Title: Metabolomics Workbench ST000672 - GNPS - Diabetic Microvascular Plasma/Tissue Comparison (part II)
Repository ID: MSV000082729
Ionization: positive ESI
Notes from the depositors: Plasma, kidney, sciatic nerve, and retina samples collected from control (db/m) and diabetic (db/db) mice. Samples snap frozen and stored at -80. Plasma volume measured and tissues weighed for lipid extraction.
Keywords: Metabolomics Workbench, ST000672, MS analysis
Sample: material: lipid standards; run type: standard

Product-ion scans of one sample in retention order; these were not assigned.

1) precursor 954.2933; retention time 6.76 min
```
954.3054 100
892.4703 3
737.4443 3
894.3371 2
894.4194 1
59.0677 1
```

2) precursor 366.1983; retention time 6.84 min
```
279.0941 100
88.1136 33
366.2031 25
201.0462 14
223.1072 2
324.1974 2
348.9815 2
349.2978 2
195.1177 2
296.9126 1
```

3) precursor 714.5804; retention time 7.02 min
```
551.5031 100
654.4799 78
714.5889 50
441.3208 45
653.4792 9
565.5021 9
574.5110 7
469.3533 7
313.2715 5
679.4719 5
```

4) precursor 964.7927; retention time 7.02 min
```
574.5170 100
964.7944 43
413.2654 18
```

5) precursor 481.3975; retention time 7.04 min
```
481.3958 100
88.1136 90
89.1172 43
257.0062 12
90.1182 10
100.1109 4
```

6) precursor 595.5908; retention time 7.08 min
```
595.5855 100
577.5449 50
264.2673 37
578.5320 25
535.5048 20
578.5461 16
574.5171 15
59.0651 11
535.5375 10
517.5182 10
```

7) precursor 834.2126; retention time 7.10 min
```
834.2142 100
371.1015 39
355.0719 34
445.1184 19
281.0540 12
574.5166 11
356.0702 7
429.0858 7
415.0414 6
447.1047 6
```

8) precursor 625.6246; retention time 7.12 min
```
625.6282 100
534.5214 79
552.5373 37
264.2667 28
74.0977 19
516.5100 8
504.5215 4
538.5289 3
73.0839 2
513.2484 2
```

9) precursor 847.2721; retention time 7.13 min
```
847.2725 100
571.5075 36
572.0094 8
562.4891 3
579.5359 3
554.4629 3
562.5244 2
547.4800 2
534.5328 2
542.4495 2
```

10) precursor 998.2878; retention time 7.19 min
```
998.2872 100
371.1017 29
355.0703 27
429.0890 23
445.1201 20
963.2503 19
503.1077 12
341.0181 10
281.0516 9
519.1384 4
```

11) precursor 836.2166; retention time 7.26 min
```
836.2178 100
371.1012 13
355.0697 11
373.1017 11
357.0660 10
447.1167 9
445.1204 7
372.1020 6
431.0857 6
356.0682 6
```

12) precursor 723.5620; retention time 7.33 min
```
582.5466 100
723.5606 86
580.5391 23
581.5422 17
579.5333 6
329.3022 1
```
